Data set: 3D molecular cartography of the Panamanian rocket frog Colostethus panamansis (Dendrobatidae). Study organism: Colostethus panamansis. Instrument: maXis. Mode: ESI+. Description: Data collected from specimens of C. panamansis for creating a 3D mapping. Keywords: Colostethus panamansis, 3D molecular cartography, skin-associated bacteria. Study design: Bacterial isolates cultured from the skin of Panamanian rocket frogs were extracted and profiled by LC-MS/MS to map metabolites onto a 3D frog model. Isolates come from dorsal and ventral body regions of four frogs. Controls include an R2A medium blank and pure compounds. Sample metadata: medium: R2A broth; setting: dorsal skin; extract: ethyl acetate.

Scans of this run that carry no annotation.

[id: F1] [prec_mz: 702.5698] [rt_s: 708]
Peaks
1. [700.0986,6]
2. [563.5875,9]
3. [562.5850,29]
4. [561.5766,100]
5. [371.1555,6]
6. [360.0879,8]
7. [355.1282,20]
8. [325.3357,7]
9. [299.1094,12]
10. [280.3098,6]
11. [237.2584,6]
12. [225.0808,6]
13. [111.1380,8]
14. [97.1158,5]
$$$$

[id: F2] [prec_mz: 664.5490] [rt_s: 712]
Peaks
1. [648.6653,9]
2. [525.5594,14]
3. [524.5619,36]
4. [523.5515,100]
5. [522.5557,30]
6. [521.5438,44]
7. [395.3472,9]
8. [285.2896,19]
9. [254.2844,12]
10. [239.2699,11]
11. [225.0797,9]
12. [211.2365,9]
13. [175.0047,11]
14. [109.1186,14]
$$$$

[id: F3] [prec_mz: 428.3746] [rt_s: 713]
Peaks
1. [428.3792,65]
2. [328.1849,54]
3. [298.2148,56]
4. [268.1357,49]
5. [225.1119,49]
6. [223.1368,51]
7. [216.1660,51]
8. [213.1422,100]
9. [191.1075,57]
10. [162.1263,53]
11. [154.1145,61]
12. [147.1349,76]
13. [130.0726,52]
14. [123.1368,58]
$$$$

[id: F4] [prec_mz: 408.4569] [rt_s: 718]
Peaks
1. [362.2668,16]
2. [362.2162,19]
3. [339.4012,17]
4. [240.2821,19]
5. [235.1658,16]
6. [226.2620,16]
7. [224.1654,21]
8. [172.0429,24]
9. [171.0432,100]
10. [170.1795,18]
11. [156.0419,23]
12. [155.0415,41]
13. [137.0283,23]
14. [109.0800,16]
$$$$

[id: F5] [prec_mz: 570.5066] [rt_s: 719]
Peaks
1. [568.6484,28]
2. [568.2751,27]
3. [567.2794,21]
4. [541.5958,21]
5. [312.3733,25]
6. [311.3505,100]
7. [300.3552,21]
8. [283.3304,52]
9. [275.1575,22]
10. [254.1538,22]
11. [239.1914,32]
12. [133.1106,62]
13. [123.0994,21]
14. [95.0979,21]
$$$$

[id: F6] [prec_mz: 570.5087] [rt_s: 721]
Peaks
1. [567.2910,26]
2. [532.2747,15]
3. [490.0885,16]
4. [335.0980,16]
5. [312.3441,18]
6. [311.3698,14]
7. [284.3427,16]
8. [283.3307,28]
9. [282.3252,20]
10. [280.2365,17]
11. [268.0457,14]
12. [177.1400,33]
13. [133.1061,100]
14. [123.1352,19]
$$$$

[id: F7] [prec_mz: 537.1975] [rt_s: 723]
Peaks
1. [355.1273,26]
2. [303.0652,8]
3. [300.1127,12]
4. [299.3568,12]
5. [299.1110,17]
6. [285.0569,33]
7. [283.3279,19]
8. [282.3261,100]
9. [281.3412,13]
10. [267.0436,8]
11. [225.0812,24]
12. [224.0983,10]
13. [223.0970,15]
14. [167.0831,10]
$$$$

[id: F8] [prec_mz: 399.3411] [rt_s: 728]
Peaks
1. [396.4860,100]
2. [355.2781,33]
3. [336.2885,34]
4. [297.2163,34]
5. [296.3395,40]
6. [264.2169,32]
7. [261.3095,33]
8. [225.1127,35]
9. [179.1307,33]
10. [179.0999,35]
11. [170.1093,31]
12. [159.0521,34]
13. [155.0925,33]
14. [113.0986,32]
$$$$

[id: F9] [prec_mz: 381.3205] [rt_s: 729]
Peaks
1. [337.2925,20]
2. [336.2868,100]
3. [301.1682,15]
4. [291.2141,54]
5. [279.2131,32]
6. [265.1926,17]
7. [263.2161,24]
8. [263.1735,24]
9. [234.1533,37]
10. [223.1406,15]
11. [181.1307,15]
12. [180.1306,32]
13. [157.1559,28]
14. [112.0917,50]
$$$$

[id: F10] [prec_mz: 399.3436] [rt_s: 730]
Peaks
1. [397.4898,58]
2. [397.3446,56]
3. [396.4718,100]
4. [336.2950,58]
5. [327.2342,43]
6. [291.2256,43]
7. [251.1664,48]
8. [239.1260,42]
9. [237.1660,45]
10. [210.1164,69]
11. [199.1052,49]
12. [156.1646,61]
13. [123.0597,45]
14. [120.9301,56]
$$$$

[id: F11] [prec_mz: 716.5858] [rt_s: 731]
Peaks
1. [714.7485,14]
2. [713.6081,5]
3. [578.6163,7]
4. [577.6007,19]
5. [576.6005,42]
6. [575.5965,100]
7. [572.5633,9]
8. [550.5721,7]
9. [265.2904,6]
10. [237.2547,6]
11. [164.0336,6]
12. [135.1391,7]
13. [120.9843,8]
14. [97.1176,6]
$$$$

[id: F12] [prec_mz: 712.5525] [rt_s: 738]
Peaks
1. [670.5720,12]
2. [669.5518,46]
3. [575.5954,75]
4. [573.5756,10]
5. [572.5632,37]
6. [571.5639,83]
7. [550.5739,32]
8. [549.5712,85]
9. [413.2802,11]
10. [376.3758,13]
11. [265.2921,13]
12. [237.2577,14]
13. [164.0345,100]
14. [120.9847,36]
$$$$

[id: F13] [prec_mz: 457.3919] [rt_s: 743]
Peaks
1. [455.4437,99]
2. [413.3829,76]
3. [283.2215,69]
4. [279.1690,59]
5. [274.1140,79]
6. [264.1604,65]
7. [241.1550,63]
8. [237.0283,71]
9. [227.1042,71]
10. [210.1677,82]
11. [197.1058,71]
12. [193.1202,65]
13. [181.1082,69]
14. [179.0933,100]
$$$$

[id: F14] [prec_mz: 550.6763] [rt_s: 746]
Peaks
1. [349.2077,70]
2. [306.2012,68]
3. [299.9958,65]
4. [227.2476,83]
5. [223.0932,59]
6. [211.2226,100]
7. [210.2159,91]
8. [193.0372,65]
9. [192.0956,61]
10. [177.0112,61]
11. [149.1614,85]
12. [137.1234,64]
13. [133.0820,62]
14. [127.1288,66]
$$$$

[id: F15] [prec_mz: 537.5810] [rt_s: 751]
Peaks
1. [489.4704,3]
2. [461.3285,3]
3. [423.1867,3]
4. [390.1831,3]
5. [365.2124,4]
6. [326.2099,3]
7. [310.3631,4]
8. [299.3546,24]
9. [285.0800,5]
10. [283.3254,18]
11. [282.3252,100]
12. [281.3352,10]
13. [254.2867,5]
14. [147.1361,3]
$$$$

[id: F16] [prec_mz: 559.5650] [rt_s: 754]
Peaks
1. [557.5475,89]
2. [377.1308,68]
3. [334.1341,84]
4. [318.1936,83]
5. [306.2235,67]
6. [293.2939,93]
7. [288.9816,67]
8. [253.1500,79]
9. [237.1251,100]
10. [228.0691,72]
11. [215.1286,85]
12. [167.1016,70]
13. [165.0213,71]
14. [123.0969,72]
$$$$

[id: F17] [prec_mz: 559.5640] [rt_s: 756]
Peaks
1. [557.5344,100]
2. [517.3765,100]
3. [465.3098,75]
4. [345.3016,86]
5. [328.0597,82]
6. [295.1756,75]
7. [291.3125,82]
8. [257.1855,93]
9. [211.0488,78]
10. [205.1895,77]
11. [185.0902,79]
12. [155.1418,90]
13. [138.0788,100]
14. [101.0714,92]
$$$$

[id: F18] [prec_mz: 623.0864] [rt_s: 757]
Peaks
1. [558.1113,44]
2. [541.1032,11]
3. [540.0933,100]
4. [478.0662,40]
5. [476.0687,27]
6. [456.0649,24]
7. [416.0349,15]
8. [414.0449,21]
9. [394.0369,20]
10. [353.0044,7]
11. [352.0250,10]
12. [332.0078,12]
13. [289.9900,8]
14. [126.0083,7]
$$$$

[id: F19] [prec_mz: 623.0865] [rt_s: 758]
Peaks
1. [558.1072,28]
2. [541.1000,13]
3. [540.0941,100]
4. [478.0683,39]
5. [476.0704,28]
6. [458.0572,9]
7. [456.0580,23]
8. [416.0393,20]
9. [414.0439,19]
10. [394.0376,21]
11. [354.0099,8]
12. [352.0210,17]
13. [332.0068,15]
14. [289.9891,7]
$$$$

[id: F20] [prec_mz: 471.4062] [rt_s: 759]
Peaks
1. [469.4109,94]
2. [429.3150,59]
3. [378.3737,65]
4. [285.1838,69]
5. [283.1571,59]
6. [250.1618,68]
7. [246.2892,66]
8. [242.1419,100]
9. [197.1096,63]
10. [181.0013,62]
11. [125.0440,65]
12. [123.1345,79]
13. [109.1196,77]
14. [101.0825,75]
$$$$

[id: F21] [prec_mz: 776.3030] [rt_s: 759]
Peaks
1. [429.1555,17]
2. [372.1658,15]
3. [371.1614,24]
4. [360.0912,15]
5. [359.0884,47]
6. [357.1185,12]
7. [356.1264,40]
8. [355.1284,100]
9. [301.1110,15]
10. [299.1121,56]
11. [285.0530,27]
12. [225.0799,15]
13. [223.0972,40]
14. [167.0817,18]
$$$$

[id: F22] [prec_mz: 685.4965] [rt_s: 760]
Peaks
1. [682.3967,59]
2. [559.4149,50]
3. [553.4292,100]
4. [547.5743,44]
5. [467.4526,69]
6. [359.2596,43]
7. [355.1292,49]
8. [347.4112,45]
9. [341.4153,71]
10. [224.0964,44]
11. [213.1980,47]
12. [211.2018,51]
13. [161.0861,49]
14. [138.0894,52]
$$$$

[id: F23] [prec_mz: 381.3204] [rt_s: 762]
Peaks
1. [342.4162,4]
2. [341.4171,26]
3. [340.4134,100]
4. [337.2821,3]
5. [336.2843,14]
6. [291.2152,12]
7. [279.2136,4]
8. [263.1772,3]
9. [248.1152,3]
10. [234.1528,7]
11. [126.1097,3]
12. [116.1301,3]
13. [112.0911,4]
14. [111.1331,3]
$$$$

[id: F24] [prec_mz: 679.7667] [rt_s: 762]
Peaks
1. [664.5751,3]
2. [663.5627,6]
3. [608.4976,3]
4. [607.4938,10]
5. [552.4186,3]
6. [551.4226,14]
7. [496.3495,5]
8. [495.3462,14]
9. [342.4145,3]
10. [341.4168,21]
11. [340.4138,100]
$$$$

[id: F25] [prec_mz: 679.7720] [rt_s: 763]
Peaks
1. [664.5753,3]
2. [663.5573,8]
3. [608.4938,4]
4. [607.4890,13]
5. [552.4189,5]
6. [551.4194,15]
7. [496.3475,5]
8. [495.3470,13]
9. [439.2738,5]
10. [342.4195,4]
11. [341.4182,22]
12. [340.4134,100]
$$$$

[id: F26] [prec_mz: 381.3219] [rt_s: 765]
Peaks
1. [341.4148,18]
2. [340.4113,100]
3. [336.2845,19]
4. [333.2576,3]
5. [322.2572,2]
6. [291.2163,18]
7. [279.2233,3]
8. [267.2342,2]
9. [235.1821,3]
10. [234.1486,9]
11. [225.2010,4]
12. [151.1589,2]
13. [112.0958,3]
14. [102.1091,3]
$$$$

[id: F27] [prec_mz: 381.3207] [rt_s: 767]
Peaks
1. [379.2890,3]
2. [341.4146,21]
3. [340.4107,100]
4. [336.2840,15]
5. [322.2681,3]
6. [292.2180,8]
7. [291.2194,17]
8. [279.2175,4]
9. [263.1772,3]
10. [234.1476,9]
11. [206.1451,4]
12. [180.1308,4]
13. [126.1098,5]
14. [102.1048,5]
$$$$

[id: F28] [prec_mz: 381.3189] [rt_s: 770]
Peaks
1. [342.4243,4]
2. [341.4199,15]
3. [340.4117,100]
4. [340.3749,4]
5. [337.2902,5]
6. [336.2841,19]
7. [291.2191,15]
8. [279.2148,4]
9. [261.1996,4]
10. [236.1634,4]
11. [234.1466,9]
12. [206.1469,6]
13. [180.1280,4]
14. [178.1149,4]
$$$$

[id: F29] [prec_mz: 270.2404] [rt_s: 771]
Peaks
1. [230.1814,9]
2. [226.2058,11]
3. [226.1797,29]
4. [225.2432,8]
5. [225.1962,100]
6. [207.1898,32]
7. [169.1323,13]
8. [168.1288,50]
9. [167.1466,33]
10. [167.0952,10]
11. [140.1310,44]
12. [138.1122,9]
13. [126.1136,10]
14. [123.1361,8]
$$$$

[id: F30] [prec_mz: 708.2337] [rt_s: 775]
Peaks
1. [431.1552,33]
2. [374.1598,57]
3. [373.1630,38]
4. [362.0849,53]
5. [361.0801,51]
6. [360.0889,44]
7. [358.1308,62]
8. [357.1261,100]
9. [356.1254,92]
10. [355.1284,48]
11. [302.1089,37]
12. [301.1101,37]
13. [225.0970,36]
14. [223.1029,46]
$$$$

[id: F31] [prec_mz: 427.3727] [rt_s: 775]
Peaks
1. [425.3464,100]
2. [382.3342,53]
3. [336.2837,43]
4. [333.1781,43]
5. [298.2103,44]
6. [295.1901,63]
7. [249.1934,50]
8. [247.1821,60]
9. [235.1367,42]
10. [227.1040,47]
11. [163.1721,45]
12. [163.0739,49]
13. [158.9049,54]
14. [138.1108,44]
$$$$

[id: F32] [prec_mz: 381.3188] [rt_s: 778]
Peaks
1. [341.4177,26]
2. [340.4136,100]
3. [337.2949,8]
4. [336.2815,43]
5. [295.2457,12]
6. [292.2198,11]
7. [291.2177,55]
8. [252.1305,11]
9. [237.1691,8]
10. [236.1625,17]
11. [234.1522,27]
12. [225.1960,11]
13. [126.1107,11]
14. [112.0938,31]
$$$$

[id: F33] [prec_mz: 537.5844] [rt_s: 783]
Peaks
1. [535.4348,3]
2. [495.3034,3]
3. [461.3454,3]
4. [356.1173,4]
5. [315.2421,3]
6. [305.1417,3]
7. [303.1273,3]
8. [299.3564,9]
9. [285.0506,3]
10. [283.3288,17]
11. [283.0821,3]
12. [282.3245,100]
13. [281.3385,16]
14. [268.2144,3]
$$$$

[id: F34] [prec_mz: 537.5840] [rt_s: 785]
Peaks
1. [485.3847,4]
2. [461.3675,3]
3. [371.2546,4]
4. [341.1497,4]
5. [299.3594,20]
6. [285.0868,3]
7. [284.3328,3]
8. [283.3295,20]
9. [282.3257,100]
10. [281.3430,21]
11. [281.0663,4]
12. [196.9022,4]
13. [177.1368,3]
14. [117.1067,4]
$$$$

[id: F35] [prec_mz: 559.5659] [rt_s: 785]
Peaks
1. [483.2783,65]
2. [459.4504,59]
3. [282.2361,64]
4. [265.1823,60]
5. [254.1421,63]
6. [251.1654,69]
7. [247.2470,61]
8. [231.1373,71]
9. [228.2437,62]
10. [220.0928,57]
11. [215.1010,63]
12. [209.0395,61]
13. [173.0971,100]
14. [103.1425,64]
$$$$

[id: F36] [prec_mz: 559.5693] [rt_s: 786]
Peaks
1. [517.3219,76]
2. [457.5410,82]
3. [424.2063,83]
4. [343.1550,93]
5. [309.0616,79]
6. [290.0042,71]
7. [287.2217,71]
8. [265.1504,71]
9. [261.2226,90]
10. [239.0388,81]
11. [229.1826,89]
12. [162.1594,100]
13. [123.1006,97]
14. [123.0577,72]
$$$$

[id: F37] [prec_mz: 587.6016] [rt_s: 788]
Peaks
1. [585.5920,91]
2. [585.5237,100]
3. [569.3491,70]
4. [543.3370,67]
5. [417.4364,76]
6. [370.3010,69]
7. [268.1100,61]
8. [248.1327,60]
9. [195.1626,81]
10. [192.0782,71]
11. [157.1462,59]
12. [137.1198,69]
13. [124.1059,67]
14. [111.1004,92]
$$$$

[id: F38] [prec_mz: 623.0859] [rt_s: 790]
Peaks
1. [559.1041,11]
2. [558.1071,37]
3. [541.0956,15]
4. [540.0948,100]
5. [478.0623,35]
6. [476.0681,12]
7. [456.0605,25]
8. [416.0415,18]
9. [414.0498,11]
10. [396.0427,10]
11. [394.0380,26]
12. [352.0201,10]
13. [332.0045,8]
14. [269.9819,10]
$$$$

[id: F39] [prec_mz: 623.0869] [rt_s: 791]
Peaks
1. [558.1071,27]
2. [540.0964,100]
3. [479.0690,16]
4. [478.0692,54]
5. [476.0690,22]
6. [456.0601,20]
7. [416.0389,18]
8. [414.0427,14]
9. [394.0394,14]
10. [352.0208,11]
11. [334.0096,9]
12. [332.0086,10]
13. [310.0017,9]
14. [289.9895,10]
$$$$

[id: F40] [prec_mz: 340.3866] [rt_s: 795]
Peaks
1. [338.2284,35]
2. [321.2234,34]
3. [298.2148,35]
4. [294.2186,100]
5. [270.3326,73]
6. [222.1487,34]
7. [191.0933,35]
8. [174.1037,34]
9. [165.1112,43]
10. [152.1054,38]
11. [116.1219,76]
12. [100.1260,43]
13. [100.0865,39]
14. [97.1192,54]
$$$$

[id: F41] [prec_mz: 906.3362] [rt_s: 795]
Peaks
1. [430.1598,35]
2. [429.1576,76]
3. [415.1107,18]
4. [374.1462,14]
5. [360.0905,20]
6. [359.0909,41]
7. [356.1248,31]
8. [355.1298,100]
9. [300.1137,27]
10. [299.1110,43]
11. [240.1358,19]
12. [239.1337,77]
13. [167.0837,17]
14. [149.0693,19]
$$$$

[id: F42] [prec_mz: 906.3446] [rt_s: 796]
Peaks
1. [431.1609,21]
2. [430.1609,18]
3. [429.1586,52]
4. [361.0865,13]
5. [360.0839,16]
6. [359.0915,52]
7. [357.1290,24]
8. [355.1267,100]
9. [300.1099,13]
10. [299.1093,54]
11. [239.1327,48]
12. [225.0807,34]
13. [221.1194,23]
14. [167.0814,29]
$$$$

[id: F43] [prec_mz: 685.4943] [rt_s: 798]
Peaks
1. [610.4893,59]
2. [609.4996,55]
3. [592.3776,57]
4. [552.4143,52]
5. [496.3516,81]
6. [427.3610,68]
7. [419.1503,54]
8. [359.0901,99]
9. [285.0652,68]
10. [280.3151,58]
11. [234.0566,54]
12. [209.1115,54]
13. [169.1576,54]
14. [133.0081,100]
$$$$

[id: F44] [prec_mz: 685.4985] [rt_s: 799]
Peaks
1. [665.5622,81]
2. [609.5093,91]
3. [553.4226,70]
4. [552.4200,72]
5. [497.3480,89]
6. [496.3409,100]
7. [495.3441,58]
8. [360.0872,54]
9. [347.3188,74]
10. [325.2230,49]
11. [289.2749,50]
12. [272.2200,48]
13. [169.0084,49]
14. [111.1380,53]
$$$$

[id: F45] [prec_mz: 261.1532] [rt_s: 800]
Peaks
1. [210.1490,45]
2. [205.1558,44]
3. [200.0855,35]
4. [191.1766,45]
5. [186.1350,32]
6. [184.1365,32]
7. [175.1499,33]
8. [174.1111,38]
9. [148.1433,37]
10. [146.0939,31]
11. [139.1338,44]
12. [128.0917,56]
13. [123.1038,100]
14. [117.0990,41]
$$$$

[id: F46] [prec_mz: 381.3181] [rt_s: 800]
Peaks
1. [379.2951,19]
2. [337.2879,32]
3. [336.2817,100]
4. [308.2890,14]
5. [292.2136,15]
6. [291.2170,67]
7. [279.2061,17]
8. [263.2246,15]
9. [236.1524,17]
10. [234.1473,38]
11. [225.1999,21]
12. [180.1310,14]
13. [149.0855,23]
14. [126.1099,27]
$$$$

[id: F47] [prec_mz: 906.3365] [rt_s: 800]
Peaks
1. [430.1609,41]
2. [429.1590,91]
3. [415.1024,19]
4. [360.0871,17]
5. [359.0893,45]
6. [357.1237,28]
7. [356.1311,25]
8. [355.1257,100]
9. [300.1111,19]
10. [299.1100,45]
11. [240.1328,19]
12. [239.1344,76]
13. [225.0788,34]
14. [167.0855,22]
$$$$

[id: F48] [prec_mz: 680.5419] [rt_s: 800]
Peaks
1. [665.5571,7]
2. [664.5656,17]
3. [663.5564,49]
4. [609.4933,6]
5. [608.4928,33]
6. [607.4878,76]
7. [552.4195,39]
8. [551.4175,80]
9. [497.3537,6]
10. [496.3510,36]
11. [495.3458,100]
12. [440.2781,7]
13. [439.2740,17]
14. [383.2009,7]
$$$$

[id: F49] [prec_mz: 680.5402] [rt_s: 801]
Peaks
1. [665.5706,8]
2. [664.5755,16]
3. [663.5619,39]
4. [609.4996,14]
5. [608.4921,48]
6. [607.4907,97]
7. [553.4269,5]
8. [552.4258,39]
9. [551.4221,85]
10. [497.3532,8]
11. [496.3527,35]
12. [495.3469,100]
13. [439.2768,21]
14. [383.2083,8]
$$$$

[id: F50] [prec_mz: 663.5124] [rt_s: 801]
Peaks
1. [609.4897,3]
2. [608.4948,9]
3. [607.4854,25]
4. [552.4273,24]
5. [551.4197,43]
6. [497.5053,3]
7. [497.3617,8]
8. [496.3499,34]
9. [495.3483,100]
10. [440.2751,8]
11. [439.2741,39]
12. [383.2111,11]
13. [327.1245,4]
14. [123.0674,5]
$$$$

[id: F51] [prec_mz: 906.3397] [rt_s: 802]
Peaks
1. [431.1616,16]
2. [430.1623,26]
3. [429.1593,74]
4. [359.0894,52]
5. [357.1246,13]
6. [356.1288,32]
7. [355.1276,100]
8. [300.1154,16]
9. [299.1077,43]
10. [281.1002,15]
11. [240.1339,15]
12. [239.1344,46]
13. [225.0811,39]
14. [167.0832,21]
$$$$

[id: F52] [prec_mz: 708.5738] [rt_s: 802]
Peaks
1. [665.5651,11]
2. [664.5600,25]
3. [663.5594,59]
4. [609.5073,7]
5. [608.4911,43]
6. [607.4838,65]
7. [552.4238,30]
8. [551.4175,100]
9. [509.3200,5]
10. [496.3503,18]
11. [495.3428,76]
12. [439.2814,13]
13. [391.3084,7]
14. [183.1306,5]
$$$$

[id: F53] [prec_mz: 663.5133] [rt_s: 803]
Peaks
1. [609.5356,3]
2. [609.4966,7]
3. [608.4907,16]
4. [607.4871,29]
5. [553.4266,3]
6. [552.4235,25]
7. [551.4181,60]
8. [497.3580,4]
9. [496.3482,38]
10. [495.3456,100]
11. [440.2749,5]
12. [439.2733,34]
13. [383.2043,8]
14. [327.1333,4]
$$$$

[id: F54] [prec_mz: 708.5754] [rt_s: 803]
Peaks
1. [665.5565,8]
2. [664.5607,24]
3. [663.5590,60]
4. [609.4915,7]
5. [608.4936,25]
6. [607.4907,90]
7. [553.4318,10]
8. [552.4196,43]
9. [551.4182,100]
10. [496.3481,41]
11. [495.3446,82]
12. [439.2699,26]
13. [101.0871,6]
14. [95.1008,6]
$$$$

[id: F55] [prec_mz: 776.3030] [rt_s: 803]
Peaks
1. [445.1959,14]
2. [429.1599,29]
3. [372.1586,14]
4. [371.1615,31]
5. [359.0868,39]
6. [357.1276,20]
7. [356.1303,30]
8. [355.1277,100]
9. [300.1135,11]
10. [299.1125,51]
11. [285.0565,31]
12. [281.0985,11]
13. [225.0759,13]
14. [223.1000,30]
$$$$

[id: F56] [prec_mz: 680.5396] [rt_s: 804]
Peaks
1. [664.5676,17]
2. [663.5635,43]
3. [609.4999,7]
4. [608.4941,33]
5. [607.4902,69]
6. [553.4329,6]
7. [552.4211,26]
8. [551.4188,85]
9. [497.3525,6]
10. [496.3479,29]
11. [495.3463,100]
12. [440.2793,7]
13. [439.2737,28]
14. [383.2019,5]
$$$$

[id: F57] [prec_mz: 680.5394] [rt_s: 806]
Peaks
1. [665.5723,4]
2. [664.5667,16]
3. [663.5614,35]
4. [609.4952,5]
5. [608.4952,28]
6. [607.4897,73]
7. [553.4219,6]
8. [552.4208,29]
9. [551.4178,90]
10. [497.3549,7]
11. [496.3503,25]
12. [495.3459,100]
13. [440.2786,6]
14. [439.2739,20]
$$$$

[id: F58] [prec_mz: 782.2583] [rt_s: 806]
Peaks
1. [495.3424,30]
2. [361.0857,51]
3. [360.0884,38]
4. [359.0863,37]
5. [358.1313,44]
6. [357.1293,100]
7. [356.1255,71]
8. [355.1270,41]
9. [301.1104,38]
10. [299.1065,54]
11. [285.0538,47]
12. [226.0797,29]
13. [225.0933,35]
14. [223.1002,30]
$$$$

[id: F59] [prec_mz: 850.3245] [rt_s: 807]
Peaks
1. [429.1530,17]
2. [372.1597,16]
3. [371.1621,28]
4. [361.0812,13]
5. [360.0893,11]
6. [359.0862,21]
7. [357.1253,19]
8. [356.1304,18]
9. [355.1256,100]
10. [299.1137,26]
11. [297.1266,13]
12. [285.0576,11]
13. [225.0858,20]
14. [223.0965,19]
$$$$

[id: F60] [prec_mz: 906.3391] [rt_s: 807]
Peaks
1. [431.1626,22]
2. [430.1587,32]
3. [429.1600,85]
4. [415.1076,17]
5. [359.0873,59]
6. [356.1291,29]
7. [355.1282,100]
8. [300.1088,22]
9. [299.1107,73]
10. [239.1322,65]
11. [225.0793,36]
12. [221.1200,25]
13. [167.0816,23]
14. [149.0694,19]
$$$$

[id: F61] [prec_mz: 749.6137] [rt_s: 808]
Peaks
1. [747.6681,58]
2. [686.5610,100]
3. [685.5508,48]
4. [680.4836,48]
5. [650.3702,56]
6. [605.5096,46]
7. [569.5800,45]
8. [551.4213,51]
9. [391.2797,67]
10. [276.2105,46]
11. [254.0331,50]
12. [165.1160,48]
13. [111.1017,68]
14. [96.1079,56]
$$$$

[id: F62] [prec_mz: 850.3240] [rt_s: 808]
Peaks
1. [445.1909,16]
2. [430.1564,14]
3. [429.1585,30]
4. [371.1586,55]
5. [360.0872,31]
6. [359.0840,65]
7. [357.1219,30]
8. [356.1273,25]
9. [355.1295,100]
10. [300.1143,14]
11. [299.1109,25]
12. [285.0568,22]
13. [225.0782,14]
14. [223.1037,22]
$$$$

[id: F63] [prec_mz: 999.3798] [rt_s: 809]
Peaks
1. [445.1953,16]
2. [431.1541,19]
3. [430.1580,15]
4. [429.1603,44]
5. [373.1538,17]
6. [372.1643,22]
7. [371.1611,70]
8. [360.0902,19]
9. [359.0861,37]
10. [357.1233,29]
11. [356.1255,49]
12. [355.1258,100]
13. [299.1103,47]
14. [223.0974,27]
$$$$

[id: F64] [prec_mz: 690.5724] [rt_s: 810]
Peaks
1. [688.5547,27]
2. [687.5527,100]
3. [686.5540,24]
4. [663.5569,3]
5. [550.6065,11]
6. [550.5744,10]
7. [549.5799,28]
8. [503.1135,3]
9. [317.2744,4]
10. [260.1988,4]
11. [238.2577,5]
12. [203.1650,3]
13. [124.1039,3]
14. [123.0654,6]
$$$$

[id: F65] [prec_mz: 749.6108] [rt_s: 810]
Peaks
1. [747.6715,100]
2. [747.6295,80]
3. [691.6064,34]
4. [686.5716,66]
5. [666.5717,37]
6. [634.5615,32]
7. [551.4155,58]
8. [495.3411,39]
9. [381.0412,31]
10. [373.2170,40]
11. [337.0477,32]
12. [243.2395,34]
13. [234.1652,40]
14. [201.1230,32]
$$$$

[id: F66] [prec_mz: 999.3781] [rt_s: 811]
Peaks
1. [445.1927,16]
2. [430.1514,16]
3. [429.1591,41]
4. [373.1567,19]
5. [372.1652,17]
6. [371.1642,54]
7. [360.0810,15]
8. [359.0865,34]
9. [357.1291,22]
10. [356.1258,27]
11. [355.1271,100]
12. [299.1117,52]
13. [225.0791,19]
14. [223.1004,31]
$$$$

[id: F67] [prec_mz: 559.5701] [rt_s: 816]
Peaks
1. [557.5280,12]
2. [526.4809,9]
3. [525.4730,17]
4. [341.3037,10]
5. [340.3057,30]
6. [323.2969,11]
7. [322.2805,17]
8. [319.2492,10]
9. [300.2453,11]
10. [299.2443,100]
11. [289.0683,9]
12. [271.2041,12]
13. [111.1325,12]
14. [97.0793,9]
$$$$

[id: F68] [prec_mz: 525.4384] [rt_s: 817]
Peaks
1. [523.6714,3]
2. [522.6790,8]
3. [440.1879,3]
4. [401.1220,3]
5. [318.2693,2]
6. [300.2484,19]
7. [299.2460,100]
8. [274.1887,2]
9. [272.2114,3]
10. [271.2070,11]
11. [215.1680,3]
12. [193.1293,2]
13. [162.0887,2]
14. [97.0785,3]
$$$$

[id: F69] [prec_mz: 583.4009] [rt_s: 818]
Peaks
1. [581.5065,8]
2. [580.5159,37]
3. [526.5919,7]
4. [526.4841,17]
5. [525.4796,53]
6. [380.3041,17]
7. [300.2450,16]
8. [299.2460,100]
9. [293.1836,5]
10. [271.2083,21]
11. [237.1512,7]
12. [209.1119,6]
13. [140.0901,5]
14. [121.0822,10]
$$$$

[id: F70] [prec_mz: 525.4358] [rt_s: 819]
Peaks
1. [523.6909,2]
2. [522.6771,3]
3. [467.3589,3]
4. [302.2605,2]
5. [300.2484,14]
6. [299.2439,100]
7. [290.1972,2]
8. [275.0484,2]
9. [271.2376,3]
10. [271.2059,15]
11. [249.1529,2]
12. [247.1401,2]
13. [217.0460,2]
14. [95.1011,3]
$$$$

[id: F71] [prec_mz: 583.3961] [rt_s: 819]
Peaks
1. [581.5490,6]
2. [581.5067,6]
3. [580.5143,8]
4. [526.5091,10]
5. [526.4698,6]
6. [525.4798,29]
7. [349.2148,6]
8. [300.2564,16]
9. [299.2427,100]
10. [271.2082,9]
11. [237.1593,6]
12. [222.1904,6]
13. [154.0838,6]
14. [151.0125,7]
$$$$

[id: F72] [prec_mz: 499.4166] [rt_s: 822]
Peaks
1. [401.3927,8]
2. [274.2311,16]
3. [273.2253,100]
4. [272.2274,8]
5. [271.2031,17]
6. [253.1452,8]
7. [233.2220,8]
8. [209.1105,7]
9. [191.2088,13]
10. [161.0429,10]
11. [125.1151,16]
12. [121.0760,8]
13. [111.1382,7]
14. [97.0818,10]
$$$$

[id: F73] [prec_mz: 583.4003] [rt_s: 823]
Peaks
1. [581.5323,5]
2. [581.3650,6]
3. [581.2932,5]
4. [525.4716,19]
5. [300.2461,29]
6. [299.2425,100]
7. [291.1681,5]
8. [271.2045,9]
9. [237.1439,5]
10. [223.1077,6]
11. [215.1120,6]
12. [165.0201,5]
13. [132.0800,5]
14. [125.1130,5]
$$$$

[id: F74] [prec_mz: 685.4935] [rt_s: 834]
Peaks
1. [682.3967,100]
2. [626.3153,61]
3. [619.6109,76]
4. [571.3033,64]
5. [496.3510,70]
6. [431.1584,91]
7. [409.1944,64]
8. [359.0858,70]
9. [351.2618,94]
10. [285.0324,63]
11. [225.0833,60]
12. [215.0188,71]
13. [210.0966,67]
14. [191.0764,80]
$$$$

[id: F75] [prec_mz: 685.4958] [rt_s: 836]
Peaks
1. [683.6165,100]
2. [682.3962,56]
3. [427.0087,57]
4. [389.1065,48]
5. [354.1210,57]
6. [337.2074,61]
7. [323.1989,57]
8. [296.1103,69]
9. [267.0343,52]
10. [264.1763,53]
11. [237.1541,55]
12. [231.0988,48]
13. [176.0949,52]
14. [146.0235,51]
$$$$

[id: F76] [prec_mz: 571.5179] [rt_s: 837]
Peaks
1. [569.5278,62]
2. [507.3535,100]
3. [503.3835,52]
4. [443.2774,47]
5. [401.2250,45]
6. [386.0686,48]
7. [299.2377,53]
8. [285.0960,46]
9. [251.0733,79]
10. [247.0878,48]
11. [218.1260,51]
12. [190.0479,52]
13. [176.0901,47]
14. [101.0742,44]
$$$$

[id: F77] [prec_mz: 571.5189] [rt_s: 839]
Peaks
1. [569.2765,48]
2. [508.3642,86]
3. [507.3491,64]
4. [503.3799,67]
5. [367.1575,49]
6. [334.0956,51]
7. [315.2194,53]
8. [299.1755,55]
9. [231.0963,52]
10. [194.0808,59]
11. [190.0381,55]
12. [181.1154,62]
13. [175.0571,49]
14. [133.0106,100]
$$$$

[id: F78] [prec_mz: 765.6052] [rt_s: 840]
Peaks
1. [763.6246,26]
2. [763.5524,25]
3. [762.6559,33]
4. [393.2089,31]
5. [387.0638,25]
6. [361.0454,24]
7. [315.2303,26]
8. [314.2763,27]
9. [306.0069,25]
10. [226.9868,25]
11. [217.1359,32]
12. [216.9597,27]
13. [123.0596,26]
14. [101.0891,100]
$$$$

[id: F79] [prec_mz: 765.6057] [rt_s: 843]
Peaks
1. [574.1470,19]
2. [499.4547,24]
3. [360.0876,18]
4. [283.0192,19]
5. [255.0697,19]
6. [226.9860,100]
7. [218.9595,30]
8. [217.1530,31]
9. [217.1350,35]
10. [216.9536,33]
11. [205.0153,18]
12. [179.1558,18]
13. [158.9922,18]
14. [101.0860,58]
$$$$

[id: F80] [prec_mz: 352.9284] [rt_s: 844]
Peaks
1. [351.3263,30]
2. [350.3889,32]
3. [307.2101,62]
4. [306.2255,27]
5. [293.1866,61]
6. [283.1547,26]
7. [217.1319,45]
8. [216.9598,51]
9. [205.1308,34]
10. [190.1641,25]
11. [158.9901,100]
12. [130.1413,29]
13. [118.9937,36]
14. [101.0936,29]
$$$$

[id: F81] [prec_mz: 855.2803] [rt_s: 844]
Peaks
1. [431.1684,50]
2. [373.1507,36]
3. [371.1668,52]
4. [360.0848,49]
5. [359.1258,41]
6. [357.1259,92]
7. [356.1389,58]
8. [355.1269,100]
9. [299.1099,38]
10. [226.9873,86]
11. [223.1004,52]
12. [216.9626,46]
13. [167.0840,45]
14. [158.9906,39]
$$$$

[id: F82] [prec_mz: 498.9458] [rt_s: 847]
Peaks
1. [451.3277,4]
2. [425.2853,4]
3. [365.0510,4]
4. [303.0634,5]
5. [299.1793,4]
6. [248.0314,5]
7. [227.9956,5]
8. [226.9899,72]
9. [177.0029,5]
10. [161.0453,6]
11. [160.9959,6]
12. [159.9924,12]
13. [158.9903,100]
14. [131.0298,5]
$$$$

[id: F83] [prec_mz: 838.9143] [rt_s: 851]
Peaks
1. [634.9766,3]
2. [566.9856,5]
3. [498.9825,11]
4. [431.9880,2]
5. [430.9843,44]
6. [362.9840,46]
7. [294.9895,9]
8. [227.9937,7]
9. [226.9880,100]
10. [158.9888,13]
$$$$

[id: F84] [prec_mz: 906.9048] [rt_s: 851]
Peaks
1. [702.9791,3]
2. [634.9721,3]
3. [566.9805,12]
4. [498.9879,13]
5. [432.9882,2]
6. [431.9842,4]
7. [430.9851,48]
8. [363.9895,5]
9. [362.9848,62]
10. [294.9887,6]
11. [228.9906,2]
12. [227.9878,6]
13. [226.9874,100]
14. [158.9884,15]
$$$$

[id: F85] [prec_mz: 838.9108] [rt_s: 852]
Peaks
1. [634.9848,3]
2. [566.9805,5]
3. [498.9821,5]
4. [431.9851,2]
5. [430.9826,43]
6. [363.9891,3]
7. [362.9861,40]
8. [294.9877,10]
9. [227.9927,2]
10. [226.9885,100]
11. [158.9910,10]
$$$$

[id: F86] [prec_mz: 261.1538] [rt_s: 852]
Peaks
1. [259.2283,58]
2. [245.1911,56]
3. [201.1562,48]
4. [189.0997,67]
5. [188.1057,50]
6. [184.1225,54]
7. [180.1423,64]
8. [179.1289,75]
9. [164.1322,63]
10. [161.1193,92]
11. [156.0936,52]
12. [149.0959,50]
13. [138.1285,100]
14. [132.0771,64]
$$$$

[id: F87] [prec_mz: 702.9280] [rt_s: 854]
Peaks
1. [563.5933,3]
2. [561.5751,4]
3. [430.9848,7]
4. [362.9852,11]
5. [294.9897,4]
6. [227.9897,4]
7. [226.9883,100]
8. [158.9899,20]
$$$$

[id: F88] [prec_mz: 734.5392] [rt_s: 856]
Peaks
1. [695.5844,47]
2. [691.5466,28]
3. [597.5864,76]
4. [575.5896,34]
5. [480.3310,37]
6. [478.3029,94]
7. [415.2903,41]
8. [413.2794,100]
9. [299.2488,33]
10. [226.9941,39]
11. [186.0229,45]
12. [168.0069,96]
13. [164.0346,33]
14. [120.9864,28]
$$$$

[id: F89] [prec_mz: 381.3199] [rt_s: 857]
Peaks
1. [337.2856,26]
2. [336.2818,100]
3. [322.2644,9]
4. [308.2422,8]
5. [292.2185,24]
6. [291.2181,75]
7. [279.2145,15]
8. [236.1658,15]
9. [234.1543,39]
10. [225.1955,16]
11. [206.1523,22]
12. [182.1503,7]
13. [180.1319,10]
14. [178.1182,9]
$$$$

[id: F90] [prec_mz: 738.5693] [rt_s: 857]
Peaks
1. [736.6015,44]
2. [735.5950,86]
3. [734.5870,38]
4. [697.5758,16]
5. [696.5814,39]
6. [695.5826,65]
7. [598.5797,24]
8. [597.5815,87]
9. [576.6017,40]
10. [575.5911,96]
11. [413.2753,29]
12. [237.2629,20]
13. [164.0344,100]
14. [120.9844,46]
$$$$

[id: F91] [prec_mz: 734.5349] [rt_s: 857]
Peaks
1. [597.5817,62]
2. [592.6274,39]
3. [591.6264,79]
4. [575.5923,87]
5. [480.3235,23]
6. [479.3061,38]
7. [478.3031,82]
8. [415.2897,32]
9. [413.2790,61]
10. [301.2607,43]
11. [299.2463,29]
12. [186.0211,24]
13. [168.0069,100]
14. [164.0333,73]
$$$$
